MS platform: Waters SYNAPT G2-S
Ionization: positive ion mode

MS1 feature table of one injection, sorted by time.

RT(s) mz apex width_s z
59 223.938 1.2e3 20 -
59 228.086 1.0e3 28 -
59 350.144 1.0e3 20 -
59 227.102 9.4e2 32 -
59 230.115 8.7e2 36 -
59 188.129 7.8e2 20 -
59 145.966 7.5e2 25 -
63 220.119 2.2e3 23 -
63 100.076 2.1e3 37 -
63 383.095 2.1e3 20 -
63 197.006 1.9e3 16 -
63 224.053 1.9e3 16 -
63 180.102 1.8e3 20 -
63 311.074 1.8e3 12 -
63 354.129 1.6e3 20 -
63 124.992 1.4e3 20 -
63 230.981 1.2e3 20 -
63 238.093 1.2e3 28 -
63 218.988 1.1e3 32 -
63 263.110 1.1e3 25 -
63 383.031 9.0e2 16 -
63 227.139 8.9e2 15 -
63 360.024 5.5e2 23 -
63 213.075 5.0e2 20 -
66 229.033 1.6e3 36 -
66 366.041 1.4e3 20 -
66 194.044 1.3e3 28 -
66 154.062 1.1e3 20 -
71 199.022 1.9e3 23 -
71 121.065 1.7e3 20 -
71 366.178 1.5e3 15 -
71 281.074 1.5e3 16 -
71 308.085 1.2e3 20 -
71 293.054 1.2e3 16 -
71 310.101 9.8e2 23 -
71 194.080 9.7e2 20 -
71 269.160 9.7e2 23 -
71 389.045 6.1e2 20 -
71 125.988 2.9e2 25 -
74 224.067 1.9e3 16 -
74 199.108 1.9e3 28 -
74 164.108 1.2e3 25 -
74 195.112 1.1e3 16 -
74 215.971 7.2e2 20 -
74 167.084 5.9e2 21 -
74 259.999 4.6e2 35 -
79 222.038 2.0e3 16 -
79 379.086 1.6e3 28 -
79 357.104 1.6e3 28 -
79 143.035 1.4e3 25 -
79 237.086 9.6e2 16 -
79 311.123 8.8e2 20 -
79 177.958 5.1e2 25 -
82 341.048 2.3e3 25 -
82 185.042 1.4e3 20 -
82 171.063 1.3e3 20 -
82 199.058 1.3e3 36 -
82 108.045 1.1e3 32 -
82 193.932 3.8e2 28 -
82 303.075 3.6e2 20 -
87 186.056 1.9e3 15 -
87 189.044 1.9e3 15 -
87 235.049 1.1e3 16 -
87 243.073 9.1e2 15 -
87 234.084 9.0e2 15 -
87 143.002 7.0e2 40 -
87 164.987 4.5e2 28 -
87 189.056 2.8e2 28 -
91 190.934 1.6e3 32 -
91 429.097 9.6e2 23 -
91 322.038 9.3e2 28 -
91 173.963 7.0e2 20 -
91 144.993 6.3e2 36 -
91 301.076 4.3e2 28 -
91 114.972 4.3e2 28 -
94 279.094 2.1e3 65 -
94 195.912 1.6e3 28 -
94 413.265 1.2e3 45 -
94 158.081 9.5e2 16 -
94 151.922 8.6e2 25 -
94 208.943 7.5e2 12 -
94 126.972 7.3e2 32 -
94 245.894 7.1e2 20 -
94 159.957 5.9e2 32 -
94 209.941 4.7e2 20 -
94 209.928 4.6e2 20 -
94 201.007 4.4e2 33 -
99 406.096 1.3e3 28 -
99 112.957 8.3e2 41 -
99 167.918 7.2e2 23 -
99 155.003 6.0e2 20 -
102 178.123 2.0e3 37 -
107 226.070 2.3e3 24 -
107 126.056 2.2e3 17 -
107 240.103 2.0e3 12 -
107 230.080 1.7e3 41 -
107 213.088 1.5e3 24 -
107 124.077 1.2e3 17 -
111 100.076 2.3e3 20 -
111 244.063 2.1e3 36 -
